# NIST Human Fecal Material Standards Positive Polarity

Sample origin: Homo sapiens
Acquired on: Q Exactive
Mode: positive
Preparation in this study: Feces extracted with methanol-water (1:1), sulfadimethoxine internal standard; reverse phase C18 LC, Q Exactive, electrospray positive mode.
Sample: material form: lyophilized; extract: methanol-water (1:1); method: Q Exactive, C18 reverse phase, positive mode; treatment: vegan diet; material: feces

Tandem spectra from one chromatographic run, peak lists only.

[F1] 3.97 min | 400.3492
mz <- c(81.070, 95.086, 98.097, 99.100, 400.349)
intensity <- c(1, 2, 3, 1, 100)

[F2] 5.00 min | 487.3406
mz <- c(69.070, 81.070, 91.887, 93.070, 95.086, 97.065, 97.101, 99.081, 107.086, 109.065, 109.101, 111.081, 119.086, 121.065, 121.102, 123.117, 131.086, 133.102, 135.117, 137.060, 139.076, 147.117, 149.096, 149.133, 161.133, 165.092, 175.112, 180.102, 187.149, 337.273, 351.923, 411.199, 429.211, 445.205, 471.311, 487.340)
intensity <- c(11, 29, 11, 18, 29, 10, 9, 9, 22, 9, 14, 11, 19, 11, 24, 12, 10, 23, 16, 9, 11, 14, 11, 10, 9, 11, 9, 10, 13, 10, 9, 28, 12, 9, 9, 100)

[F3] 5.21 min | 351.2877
mz <- c(61.950, 71.086, 77.106, 80.948, 81.070, 90.977, 91.887, 93.070, 95.086, 99.081, 111.081, 119.086, 133.957, 135.117, 225.149, 230.141, 254.791, 266.846, 317.211, 332.267, 351.288)
intensity <- c(2, 2, 2, 3, 3, 4, 3, 5, 3, 2, 3, 2, 2, 4, 2, 2, 2, 2, 2, 4, 100)

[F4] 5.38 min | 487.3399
mz <- c(67.055, 69.070, 81.070, 90.977, 91.887, 93.070, 95.086, 107.086, 109.102, 119.086, 121.102, 133.102, 135.118, 143.107, 145.992, 151.076, 155.102, 159.117, 165.092, 177.165, 180.103, 187.149, 191.108, 205.123, 205.159, 270.045, 300.755, 337.273, 340.247, 376.786, 403.790, 415.365, 440.390, 487.341)
intensity <- c(6, 5, 7, 6, 5, 10, 15, 10, 7, 7, 10, 7, 7, 6, 5, 7, 5, 6, 11, 14, 6, 7, 6, 10, 7, 5, 6, 9, 6, 5, 6, 6, 6, 100)

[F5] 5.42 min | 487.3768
mz <- c(69.070, 81.070, 95.086, 105.070, 121.065, 123.117, 133.102, 145.963, 151.112, 159.118, 161.026, 161.133, 194.969, 210.218, 233.841, 235.783, 243.273, 255.264, 337.272, 352.849, 382.090, 487.378)
intensity <- c(3, 3, 8, 4, 4, 3, 4, 4, 3, 3, 3, 4, 3, 4, 3, 3, 4, 3, 3, 3, 3, 100)

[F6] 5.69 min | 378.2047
mz <- c(57.070, 59.061, 69.071, 81.070, 89.060, 91.887, 91.890, 93.070, 95.086, 109.102, 113.986, 121.102, 126.940, 145.127, 163.026, 185.110, 191.981, 208.153, 378.205)
intensity <- c(6, 5, 8, 13, 10, 15, 10, 6, 13, 7, 6, 7, 5, 7, 6, 6, 6, 6, 100)

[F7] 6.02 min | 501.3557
mz <- c(59.938, 67.055, 73.037, 88.946, 89.060, 97.102, 109.101, 155.165, 208.211, 312.899, 318.049, 344.400, 416.956, 435.251, 435.380, 449.406, 501.357)
intensity <- c(3, 4, 4, 4, 4, 4, 5, 4, 4, 4, 4, 4, 5, 8, 4, 4, 100)

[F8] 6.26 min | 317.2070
mz <- c(55.055, 57.070, 62.982, 67.055, 69.070, 71.086, 72.981, 81.070, 82.900, 83.086, 91.888, 95.086, 107.086, 109.102, 112.002, 123.117, 137.097, 185.821, 293.806, 317.207)
intensity <- c(4, 5, 4, 9, 6, 6, 4, 7, 4, 9, 7, 9, 7, 7, 4, 5, 5, 5, 4, 100)

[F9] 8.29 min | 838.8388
mz <- c(90.977, 158.964, 226.952, 294.939, 362.927, 430.915)
intensity <- c(37, 49, 100, 5, 13, 7)

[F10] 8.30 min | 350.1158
mz <- c(210.009, 227.036, 229.015, 268.062, 269.066, 270.061, 309.089, 310.093, 311.087)
intensity <- c(4, 8, 4, 100, 12, 28, 36, 6, 10)

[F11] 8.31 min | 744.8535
mz <- c(64.978, 90.977, 158.964, 200.953, 226.952, 336.928, 404.916)
intensity <- c(67, 10, 6, 100, 9, 23, 6)

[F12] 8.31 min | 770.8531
mz <- c(90.977, 158.965, 226.952, 227.956, 294.940, 362.927, 430.915)
intensity <- c(48, 52, 100, 4, 4, 15, 6)

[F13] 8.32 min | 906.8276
mz <- c(90.977, 158.964, 226.952, 227.956, 294.940, 362.927, 430.915)
intensity <- c(38, 42, 100, 3, 3, 15, 5)

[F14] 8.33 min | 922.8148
mz <- c(50.943, 58.921, 60.908, 64.978, 79.077, 90.977, 106.966, 117.978, 158.965, 174.954, 176.203, 200.953, 226.952, 242.941, 287.196, 310.929, 315.033, 378.916, 476.693, 538.951, 544.057, 547.632, 562.501, 686.790, 720.555)
intensity <- c(4, 5, 4, 39, 5, 26, 6, 5, 18, 100, 6, 69, 22, 25, 5, 30, 6, 18, 6, 6, 6, 6, 5, 6, 8)

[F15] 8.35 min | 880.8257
mz <- c(64.978, 90.977, 92.886, 130.114, 158.964, 200.953, 201.956, 226.952, 336.928, 404.916, 606.015, 843.761)
intensity <- c(39, 12, 3, 3, 10, 100, 5, 10, 20, 10, 4, 4)

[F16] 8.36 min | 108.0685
mz <- c(74.998, 77.001, 77.999, 86.007, 87.004, 96.010)
intensity <- c(6, 14, 39, 40, 100, 4)

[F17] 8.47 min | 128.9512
mz <- c(77.999, 84.045, 84.081, 86.007, 87.004, 96.010, 111.969, 113.964)
intensity <- c(40, 6, 4, 7, 100, 6, 5, 64)
